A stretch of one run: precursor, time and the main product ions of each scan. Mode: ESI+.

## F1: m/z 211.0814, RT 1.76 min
84.9598:0.04
167.0610:0.03
169.0764:0.32
170.0797:0.04
185.0717:0.06
192.0685:0.05
193.0764:1.00
194.0800:0.16

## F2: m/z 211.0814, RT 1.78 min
84.9598:0.05
167.0609:0.03
169.0764:0.34
170.0791:0.04
185.0714:0.06
192.0685:0.05
193.0763:1.00
194.0797:0.16

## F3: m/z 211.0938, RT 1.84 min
84.9599:0.05
167.0606:0.03
169.0763:0.34
170.0799:0.04
185.0716:0.05
192.0684:0.05
193.0764:1.00
194.0796:0.16

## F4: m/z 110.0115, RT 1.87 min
55.9341:0.19
56.9653:0.34
60.9860:0.14
67.0553:0.21
67.9345:0.19
67.9747:0.13
68.9642:0.12
68.9823:1.00
69.9843:0.20
70.9804:0.19
71.9291:0.15
72.9371:0.19
81.9384:0.26
82.9808:0.45
84.9595:0.32
86.9932:0.42
87.9961:0.20
88.9916:0.22
90.9484:0.16
90.9881:0.14
93.0573:0.12
96.9884:0.22
97.0099:0.14
97.9922:0.23
99.0033:0.24
99.9491:0.87
100.9449:0.25
105.0056:0.43

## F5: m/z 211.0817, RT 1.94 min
84.9596:0.04
167.0615:0.03
169.0764:0.36
170.0798:0.04
185.0715:0.05
192.0690:0.05
193.0764:1.00
194.0799:0.16

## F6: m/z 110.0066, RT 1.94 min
55.9330:0.07
57.9345:0.07
60.9857:0.06
66.0190:0.18
67.9354:0.06
68.9823:1.00
69.0191:0.06
72.9372:0.10
78.9849:0.11
79.0182:0.06
80.9401:0.07
82.0663:0.06
82.9817:0.18
82.9952:0.07
84.9590:0.06
85.9847:0.07
86.9929:0.98
87.0025:0.21
87.9941:0.08
88.9899:0.06
89.9402:0.06
95.0242:0.07
96.0109:0.06
96.9875:0.11
99.9478:0.43
100.0236:0.12
104.0245:0.06
105.0039:0.13

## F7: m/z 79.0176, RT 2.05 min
56.9647:0.25
60.9739:0.37
61.0076:0.19
63.9976:1.00
79.0175:0.22

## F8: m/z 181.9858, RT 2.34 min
56.9425:0.11
60.0843:0.04
84.9596:0.26
85.9447:0.05
95.9748:0.06
97.9690:1.00
97.9910:0.06
98.9701:0.08
105.9564:0.04
111.9730:0.06
113.9638:0.34
114.9463:0.06
117.9786:0.11
118.9428:0.06
119.0084:0.06
122.9508:0.06
126.9677:0.05
132.9596:0.06
134.9431:0.07
138.9641:0.05
140.9607:0.14
152.9929:0.04
156.9747:0.06
158.9709:0.21
170.9645:0.04
174.9831:0.07
176.9809:0.36
177.9813:0.10

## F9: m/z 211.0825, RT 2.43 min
84.9600:0.04
167.0605:0.03
169.0762:0.34
170.0795:0.04
185.0711:0.05
192.0686:0.05
193.0763:1.00
194.0795:0.15

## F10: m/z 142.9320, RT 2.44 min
56.9421:0.07
60.9863:0.09
62.9823:0.37
64.9781:0.06
78.9965:0.12
80.9923:0.44
84.9596:0.51
85.0601:0.05
88.9925:0.10
90.0448:0.05
90.9886:0.12
91.0541:0.06
97.0080:0.09
97.9684:0.06
98.0965:0.06
99.0027:0.29
100.0757:0.05
104.0090:0.63
108.9263:0.33
113.9628:0.05
118.0657:0.18
118.9422:0.08
118.9619:0.09
118.9948:0.09
122.0191:1.00
124.9213:0.08
131.9741:0.04
142.9329:0.10

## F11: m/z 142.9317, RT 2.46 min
56.9420:0.17
56.9639:0.10
60.9867:0.18
62.9822:0.53
72.9358:0.12
75.0270:0.06
80.9926:0.53
84.9597:0.29
90.9156:0.07
90.9889:0.22
91.0545:0.13
97.0070:0.09
97.9687:0.24
97.9916:0.07
98.0604:0.05
99.0032:0.27
102.0122:0.05
104.0089:1.00
106.9116:0.06
108.9278:0.13
108.9508:0.05
118.0672:0.23
118.9441:0.08
118.9936:0.21
122.0201:0.90
124.9217:0.10
133.0146:0.05
142.9321:0.10

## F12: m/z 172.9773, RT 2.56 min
55.9348:0.14
56.9647:0.16
68.9827:0.13
80.9924:0.16
84.9601:1.00
86.9532:0.08
88.0139:0.73
88.9819:0.11
90.9775:0.22
91.9568:0.09
96.9609:0.09
97.0069:0.08
99.0031:0.31
101.9389:0.12
103.9553:0.09
104.0090:0.85
106.9930:0.10
108.9877:0.23
114.9714:0.34
118.9841:0.16
119.9502:0.18
122.0199:0.57
124.9669:0.10
126.9984:0.18
129.9466:0.12
130.9419:0.09
132.0042:0.60
150.0154:0.26

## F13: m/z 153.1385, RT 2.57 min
56.9644:0.05
66.0196:0.23
68.9819:0.45
69.9828:0.07
70.9802:0.08
78.9838:0.06
78.9969:0.06
80.9933:0.22
81.0694:0.09
82.0137:0.31
82.0650:0.10
84.0114:0.09
86.9921:0.36
88.9893:0.05
95.0608:0.04
96.0805:0.06
96.9890:0.10
100.0265:0.07
102.0217:0.06
105.0032:0.08
108.9646:0.04
110.0087:0.23
111.0114:0.08
123.0328:0.04
125.1072:0.10
128.0198:0.18
130.0218:0.06
153.1394:1.00

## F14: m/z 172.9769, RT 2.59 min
55.9340:0.18
60.0436:0.06
68.9824:0.06
78.9983:0.24
80.9929:0.30
84.9598:1.00
88.0142:0.85
91.0547:0.07
91.9557:0.08
97.0098:0.09
97.9695:0.07
99.0032:0.35
103.9560:0.11
104.0089:0.58
106.9921:0.10
108.9882:0.31
114.9718:0.43
118.9422:0.12
118.9824:0.14
119.9500:0.22
122.0200:0.57
124.9666:0.16
125.0020:0.07
126.9978:0.19
129.9464:0.07
132.0043:0.44
150.0141:0.34
158.0618:0.07

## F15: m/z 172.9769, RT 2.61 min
55.9344:0.22
72.9384:0.06
78.9966:0.11
80.9931:0.20
84.9600:1.00
85.9453:0.08
88.0138:0.58
90.9764:0.07
91.9557:0.07
97.9686:0.08
99.0030:0.17
103.9551:0.09
104.0088:0.41
106.9920:0.13
110.0092:0.08
113.9636:0.08
114.9725:0.31
118.9428:0.17
118.9832:0.09
119.9499:0.23
120.9517:0.07
122.0197:0.65
124.9678:0.10
126.9987:0.17
128.0186:0.06
129.9475:0.09
132.0037:0.37
150.0154:0.18

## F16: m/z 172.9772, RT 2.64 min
55.9338:0.26
56.9648:0.13
72.9373:0.17
78.9965:0.07
80.9927:0.21
84.9598:1.00
88.0136:0.56
88.9817:0.15
97.9695:0.14
99.0036:0.37
104.0090:0.57
106.9935:0.13
108.9882:0.15
113.9642:0.16
114.9723:0.51
116.9748:0.08
118.9429:0.08
118.9838:0.20
119.9510:0.32
122.0198:0.71
124.9669:0.22
126.9987:0.20
129.9462:0.14
130.0074:0.11
132.0042:0.31
150.0137:0.23
158.9683:0.07
160.9862:0.09

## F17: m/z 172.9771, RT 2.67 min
55.9342:0.33
60.9864:0.06
78.9973:0.10
80.9927:0.29
84.9598:1.00
85.9441:0.09
86.9545:0.08
88.0141:0.71
99.0033:0.28
100.9440:0.07
103.9561:0.16
104.0090:0.41
106.9911:0.09
108.9883:0.21
113.9652:0.07
114.9717:0.40
118.9429:0.14
118.9830:0.16
119.9512:0.36
122.0196:0.65
124.9669:0.19
127.0002:0.17
128.0197:0.06
128.9520:0.11
130.9419:0.10
132.0042:0.23
142.9764:0.07
150.0140:0.24

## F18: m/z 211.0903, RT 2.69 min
84.9600:0.02
114.9719:0.01
167.0611:0.02
169.0762:0.14
170.0794:0.02
185.0715:0.03
192.0689:0.02
193.0763:0.47
194.0790:0.07
211.0869:1.00

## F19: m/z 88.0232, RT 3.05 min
56.9644:0.30
58.9686:0.04
60.0445:0.05
64.9540:0.03
68.0491:0.08
69.9536:0.03
70.0652:1.00
71.0481:0.07
71.0671:0.04
72.9371:0.11
73.0275:0.03
74.9339:0.03
78.9828:0.04
80.9936:0.03
81.9377:0.04
82.9804:0.06
84.9610:0.06
84.9765:0.04
86.0597:0.08
86.0972:0.03

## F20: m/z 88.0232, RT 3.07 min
55.9324:0.04
56.0490:0.03
56.9650:0.18
60.9876:0.03
61.0064:0.05
62.9845:0.06
65.9642:0.03
68.0490:0.08
69.0345:0.03
70.0650:1.00
71.0617:0.03
71.9291:0.03
72.9374:0.08
73.9378:0.04
81.9375:0.07
84.9471:0.05
85.9622:0.03
86.0599:0.03

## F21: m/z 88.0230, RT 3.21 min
55.9798:0.09
56.9340:0.12
56.9648:0.23
57.9342:0.10
60.9738:0.09
61.0077:0.11
68.0490:0.10
68.9524:0.09
70.0653:1.00
72.9375:0.65
74.9753:0.11
78.9849:0.15
81.9363:0.16
81.9613:0.08

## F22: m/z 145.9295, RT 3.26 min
60.9865:0.28
62.9828:0.32
64.9776:0.17
68.9817:0.07
70.0655:0.05
78.9974:0.13
80.9927:0.67
84.0451:0.05
84.9600:0.32
88.9811:0.09
88.9923:0.11
90.9881:0.08
91.0547:0.29
99.0033:0.29
100.0759:0.05
100.9311:0.06
104.0090:0.69
105.0134:0.07
106.0048:0.22
118.0361:0.05
118.0651:0.21
118.9934:0.10
120.9900:0.08
122.0191:1.00
124.0150:0.53
128.9366:0.10
130.0260:0.05
134.0118:0.11

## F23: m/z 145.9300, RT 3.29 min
57.9346:0.11
58.9605:0.08
60.9865:0.27
62.9291:0.10
62.9825:0.51
72.9376:0.18
78.9964:0.22
80.9931:0.62
84.9596:0.68
85.9478:0.07
88.0753:0.09
90.9481:0.13
90.9881:0.11
91.0545:0.35
97.0069:0.10
99.0030:0.14
99.0441:0.12
100.0760:0.09
100.9975:0.16
104.0088:0.94
105.0012:0.08
106.0038:0.45
118.0655:0.70
120.9891:0.08
121.9669:0.10
122.0191:1.00
124.0155:0.85
144.0818:0.19

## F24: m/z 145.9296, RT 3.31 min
60.9867:0.22
62.9818:0.47
64.9790:0.12
69.0709:0.05
78.9977:0.10
80.9930:0.62
84.0153:0.05
84.9595:0.72
86.0174:0.05
90.9878:0.15
91.0540:0.42
97.9918:0.07
99.0038:0.18
100.9990:0.14
102.0127:0.05
104.0085:0.60
106.0042:0.28
118.0652:0.46
119.0690:0.05
120.9897:0.07
122.0193:1.00
123.9693:0.07
124.0151:0.50
125.0191:0.07
126.0112:0.05
134.0109:0.11
142.0252:0.08
144.0815:0.11

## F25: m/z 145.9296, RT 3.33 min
55.9345:0.06
56.9636:0.07
60.9865:0.26
62.9825:0.64
64.9782:0.15
72.9368:0.07
78.9965:0.24
80.9927:0.46
84.9600:0.58
88.0749:0.06
88.9913:0.09
90.0471:0.05
90.9483:0.10
90.9882:0.22
91.0544:0.28
97.0079:0.09
99.0039:0.31
104.0088:1.00
106.0041:0.36
117.0578:0.12
118.0659:0.53
118.9465:0.09
118.9924:0.06
121.9657:0.07
122.0192:0.90
124.0156:0.54
130.0291:0.06
134.0106:0.10

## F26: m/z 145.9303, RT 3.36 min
56.9418:0.08
56.9655:0.09
60.9864:0.37
62.9821:0.38
72.0817:0.06
72.9363:0.06
78.9982:0.16
80.9928:0.80
84.9595:1.00
86.0596:0.07
87.0442:0.06
88.9934:0.14
90.9885:0.16
91.0544:0.54
92.0575:0.13
99.0032:0.24
102.0131:0.09
104.0092:0.59
105.0448:0.10
106.0050:0.08
109.0010:0.08
118.0649:0.45
118.9935:0.15
122.0195:0.88
124.0147:0.34
130.0059:0.07
134.0118:0.09
144.0802:0.19

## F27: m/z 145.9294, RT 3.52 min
60.9864:0.52
62.9820:0.27
64.9768:0.12
70.0643:0.13
72.9376:0.11
78.9971:0.42
80.9919:0.37
84.9596:0.89
88.9917:0.12
90.9879:0.28
91.0549:0.29
97.0067:0.12
97.9606:0.09
99.0026:0.23
99.0445:0.09
99.0570:0.10
100.0760:0.11
104.0095:0.56
106.0055:0.26
109.0388:0.09
117.0566:0.23
118.0654:0.70
118.9953:0.11
119.0697:0.15
121.9664:0.11
122.0197:1.00
124.0139:0.35
144.0818:0.19

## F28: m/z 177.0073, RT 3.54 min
56.9648:0.42
72.9859:0.26
78.9964:0.23
80.9927:0.45
82.9808:0.29
84.9596:1.00
86.9758:0.25
88.0135:0.69
88.9895:0.13
98.9756:0.14
99.0030:0.44
104.0093:0.61
106.9925:0.62
108.9874:0.27
116.0497:0.14
118.9832:0.13
121.0655:0.45
122.0192:0.78
125.0018:0.27
125.0195:0.26
130.0639:0.16
131.0019:0.40
132.0048:0.24
137.0175:0.27
149.0119:0.26
150.0141:0.21
156.9768:0.13
174.9844:0.14

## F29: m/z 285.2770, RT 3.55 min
69.0685:0.15
71.0848:0.18
83.0864:0.22
85.1019:0.12
98.9752:0.17
103.0749:0.27
107.0863:0.16
108.1029:0.18
109.1049:0.15
131.0011:0.26
148.9963:0.12
149.0141:0.21
151.0076:0.36
151.9783:0.14
196.9205:0.11
197.9610:0.10
203.9411:0.13
205.9027:0.10
226.9072:0.15
229.9547:0.14
234.9521:0.10
244.9952:0.15
245.8944:0.25
261.9080:0.16
262.9380:0.11
263.9060:1.00
264.9054:0.17
278.9434:0.11

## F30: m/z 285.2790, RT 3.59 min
67.0535:0.07
71.0857:0.16
83.0852:0.27
85.1011:0.19
89.0602:0.35
97.1026:0.08
112.9905:0.12
116.0541:0.08
134.0356:0.08
135.1203:0.10
146.9970:0.10
147.0321:0.08
151.0069:0.17
167.0236:0.09
189.9115:0.09
219.0229:0.10
227.8838:0.20
229.9491:0.08
230.9516:0.08
233.9175:0.10
237.8815:0.15
238.0368:0.08
243.2325:0.09
245.8944:0.30
251.1755:0.07
252.9468:0.10
263.9059:1.00
264.9095:0.10

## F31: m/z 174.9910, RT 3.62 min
56.9644:0.43
78.9975:0.13
80.9923:0.35
82.9808:0.29
84.9598:0.84
88.0141:1.00
88.9530:0.09
99.0042:0.41
104.0092:0.51
105.0121:0.11
106.9923:0.30
108.9878:0.10
110.0087:0.13
112.9907:0.13
114.9724:0.08
116.9765:0.13
116.9867:0.07
118.9832:0.28
122.0198:0.49
125.0025:0.08
125.0203:0.14
127.0001:0.14
131.0022:0.21
132.0031:0.22
140.9580:0.07
144.9993:0.08
150.0129:0.30
156.9619:0.21

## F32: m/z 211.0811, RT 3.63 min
84.9598:0.04
167.0609:0.03
169.0762:0.34
170.0798:0.05
185.0717:0.06
192.0686:0.05
193.0764:1.00
194.0797:0.15

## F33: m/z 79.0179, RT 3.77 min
56.9660:0.08
60.9714:0.08
63.9973:1.00
64.9969:0.08
65.9656:0.13
71.0288:0.06
72.9361:0.09
79.0203:0.28

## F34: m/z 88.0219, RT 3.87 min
56.9647:0.54
57.0864:0.08
60.9744:0.13
62.9821:0.12
68.0504:0.22
70.0652:1.00
71.0679:0.14
72.9371:0.19
74.9982:0.16
80.9937:0.14
82.9806:0.25
84.9599:0.10
86.0585:0.14

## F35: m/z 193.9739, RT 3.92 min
58.9600:0.37
67.9347:0.11
72.0801:0.13
82.0140:0.13
84.9596:0.16
98.0955:0.36
99.9872:0.30
107.0492:0.20
108.9628:0.15
110.0082:1.00
110.0599:0.10
121.0654:0.14
124.9761:0.11
128.0201:0.66
131.9499:0.25
134.9412:0.15
135.0440:0.26
136.0483:0.18
137.0012:0.16
149.0406:0.11
150.9648:0.13
151.0396:0.10
153.0044:0.15
155.0132:0.22
156.9752:0.17
174.1477:0.15
174.9733:0.11
192.1604:0.54

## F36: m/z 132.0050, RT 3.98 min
56.9649:0.14
60.9862:0.42
62.9820:0.27
62.9890:0.14
72.9872:0.07
78.9962:0.17
79.0546:0.10
80.9929:1.00
84.9594:0.53
86.0961:0.07
86.9938:0.10
88.0137:0.39
88.9819:0.29
88.9932:0.09
90.9773:0.24
90.9888:0.22
97.0074:0.23
99.0034:0.76
100.9918:0.08
104.0098:0.21
106.0659:0.11
108.9876:0.39
116.9322:0.19
118.9827:0.25
118.9926:0.10
122.0188:0.29
126.9977:0.27
130.0655:0.08

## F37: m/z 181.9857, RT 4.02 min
56.9427:0.13
56.9644:0.14
69.0344:0.08
81.0458:0.06
84.9601:0.39
97.9688:1.00
102.9694:0.07
107.0087:0.07
113.9641:0.71
114.9495:0.06
116.9474:0.19
116.9939:0.06
122.9499:0.07
125.0197:0.08
130.9998:0.09
131.9740:0.23
132.9596:0.13
139.9691:0.09
140.9609:0.11
141.9592:0.07
156.9740:0.15
158.9683:0.37
159.9684:0.08
162.0076:0.07
172.9968:0.09
174.9848:0.12
176.9802:0.29
178.9837:0.07

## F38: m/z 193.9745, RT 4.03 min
58.9606:0.58
66.0195:0.13
68.9820:0.36
70.0652:0.24
74.9528:0.10
82.0144:0.34
84.9587:0.43
88.9524:0.17
89.0602:0.11
98.0961:0.43
99.0938:0.11
99.9866:0.20
102.0208:0.13
107.0477:0.18
110.0092:1.00
110.9749:0.13
115.9623:0.10
128.0192:0.71
130.0166:0.14
135.0436:0.88
137.0002:0.13
146.0318:0.12
150.0898:0.16
158.9725:0.11
164.9861:0.18
165.0670:0.10
174.9706:0.10
176.9777:0.10

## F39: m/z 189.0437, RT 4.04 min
55.9352:0.39
59.0483:0.13
72.9371:0.18
74.9531:0.37
81.0682:0.15
84.9600:0.99
90.9470:0.13
97.9684:0.42
97.9913:0.13
98.0972:0.32
100.9330:0.17
105.0705:0.11
110.0094:0.16
113.0174:0.10
113.9656:0.26
114.9703:0.12
117.9353:0.11
118.9432:1.00
121.9652:0.16
124.9659:0.14
128.0198:0.23
128.9374:0.55
134.9410:0.15
136.9538:0.20
149.0202:0.10
153.9575:0.13
156.1383:0.12
174.1485:0.15

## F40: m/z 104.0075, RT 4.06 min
55.0171:0.08
56.9646:0.92
58.0643:0.09
60.9855:0.34
61.0078:0.19
62.9823:0.60
64.0155:0.09
64.9548:0.08
65.9641:0.08
68.9820:0.08
70.0131:0.15
78.9965:0.31
79.0186:0.40
80.9927:0.45
82.0299:0.16
82.9791:0.08
82.9886:0.14
83.0265:0.08
83.9833:0.08
84.9598:1.00
86.0609:0.09
86.9766:0.09
90.9878:0.17
92.9836:0.09
99.0038:0.24
100.0242:0.08
102.1281:0.14
104.0062:0.09

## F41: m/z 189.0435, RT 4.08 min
55.9354:0.11
56.9646:0.11
68.9824:0.19
69.0699:0.09
71.9296:0.09
72.9367:0.09
74.9537:0.15
81.0700:0.16
84.9594:1.00
89.9405:0.10
90.9468:0.14
93.0699:0.09
97.9690:0.29
98.0966:0.24
100.9323:0.09
105.9339:0.09
106.9910:0.10
113.9668:0.19
114.9712:0.26
116.1101:0.12
118.9423:0.41
119.9501:0.09
128.0198:0.13
128.9382:0.15
131.9743:0.16
135.9443:0.11
136.9534:0.16
174.1486:0.18

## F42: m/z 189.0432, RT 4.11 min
56.9647:0.08
64.9500:0.12
66.0184:0.12
72.9373:0.25
74.9528:0.12
80.9446:0.18
82.0133:0.12
84.9597:1.00
97.9691:0.61
98.0974:0.15
100.9322:0.13
110.0089:0.24
113.9646:0.35
114.9722:0.45
118.0657:0.07
118.9432:0.94
119.0049:0.08
119.9496:0.14
121.9664:0.20
128.9384:0.08
129.9449:0.11
131.0000:0.11
132.9580:0.07
134.9442:0.12
136.9541:0.24
139.9830:0.15
145.9315:0.11
174.1461:0.07

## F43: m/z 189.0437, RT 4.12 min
55.9342:0.53
56.9423:0.18
56.9647:0.20
70.9947:0.10
72.9371:0.31
73.9453:0.20
74.9538:0.16
81.0713:0.15
84.0441:0.13
84.9597:0.91
86.9751:0.14
90.9490:0.12
97.9691:0.36
98.0962:0.20
99.9701:0.21
100.9315:0.23
110.0084:0.15
113.9638:0.22
114.9718:0.24
117.9334:0.17
118.9427:1.00
119.9488:0.35
121.9667:0.25
124.9681:0.13
128.0187:0.25
128.9388:0.20
132.9559:0.13
136.9527:0.50

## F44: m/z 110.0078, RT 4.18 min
56.9645:0.69
60.9581:0.16
60.9744:0.10
66.0188:0.17
68.9823:1.00
70.9413:0.10
70.9800:0.23
71.0872:0.10
72.9377:0.11
78.9851:0.34
78.9961:0.17
80.9925:0.17
82.0646:0.10
82.9807:0.30
83.9380:0.10
85.9855:0.10
86.9936:0.80
87.0043:0.28
88.9924:0.16
90.9471:0.32
91.0533:0.10
92.0495:0.09
93.0353:0.13
96.0096:0.13
96.9888:0.38
97.9904:0.09
98.9736:0.11
99.9476:0.52

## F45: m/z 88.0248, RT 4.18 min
56.9645:0.72
65.0378:0.08
65.9641:0.10
68.0488:0.12
70.0653:1.00
71.0687:0.23
71.9402:0.11
72.9387:0.09
79.0169:0.14
80.9912:0.16
81.9373:0.46
86.0596:0.10
88.0248:0.12

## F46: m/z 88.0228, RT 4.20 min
56.9643:0.22
61.9504:0.06
64.9563:0.05
68.0486:0.05
70.0649:1.00
71.9396:0.06
72.9377:0.23
73.9366:0.04
74.9382:0.04
78.9978:0.06
81.9378:0.06
82.9807:0.05
86.0596:0.15

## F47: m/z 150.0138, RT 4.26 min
56.9651:0.08
66.0190:0.58
67.0213:0.08
68.0163:0.07
68.9818:1.00
69.9830:0.19
70.9797:0.13
78.9973:0.19
80.9926:0.27
82.0141:0.34
86.9932:0.74
87.9934:0.08
88.0140:0.21
88.9913:0.14
96.9885:0.25
99.0038:0.20
100.0232:0.06
104.0091:0.32
105.0042:0.33
108.9875:0.09
110.0085:0.30
112.0063:0.07
116.9682:0.06
118.9839:0.11
122.0211:0.15
124.0150:0.07
126.9987:0.11
128.0190:0.25

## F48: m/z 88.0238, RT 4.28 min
54.9852:0.09
55.9804:0.07
56.9642:0.14
57.9356:0.14
59.9770:0.08
60.9862:0.17
65.0382:0.09
68.9645:0.06
69.0337:0.08
69.0521:0.08
70.0651:1.00
71.0126:0.09
71.0702:0.16
72.0431:0.10
72.9376:0.42
81.9371:0.17
82.9787:0.10
84.9771:0.06
86.0239:0.09
86.0599:0.15

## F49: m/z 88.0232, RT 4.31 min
55.9799:0.10
56.9644:0.52
67.9371:0.14
70.0648:1.00
72.9373:0.41
78.9838:0.09
78.9964:0.14
81.9378:0.25
82.9800:0.17
86.0594:0.22

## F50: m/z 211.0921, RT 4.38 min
84.9598:0.06
167.0604:0.03
169.0764:0.33
170.0794:0.05
185.0712:0.07
192.0686:0.05
193.0762:1.00
194.0799:0.17

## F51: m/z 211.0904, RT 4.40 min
84.9599:0.02
167.0609:0.01
169.0764:0.15
170.0798:0.02
185.0715:0.03
192.0691:0.02
193.0765:0.42
194.0799:0.07
211.0870:1.00

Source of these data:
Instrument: maXis
This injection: run type: blank
Project: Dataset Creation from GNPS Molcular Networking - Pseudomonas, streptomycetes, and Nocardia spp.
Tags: paired omics, Pseudomonas, Nocardia, Streptomycetes
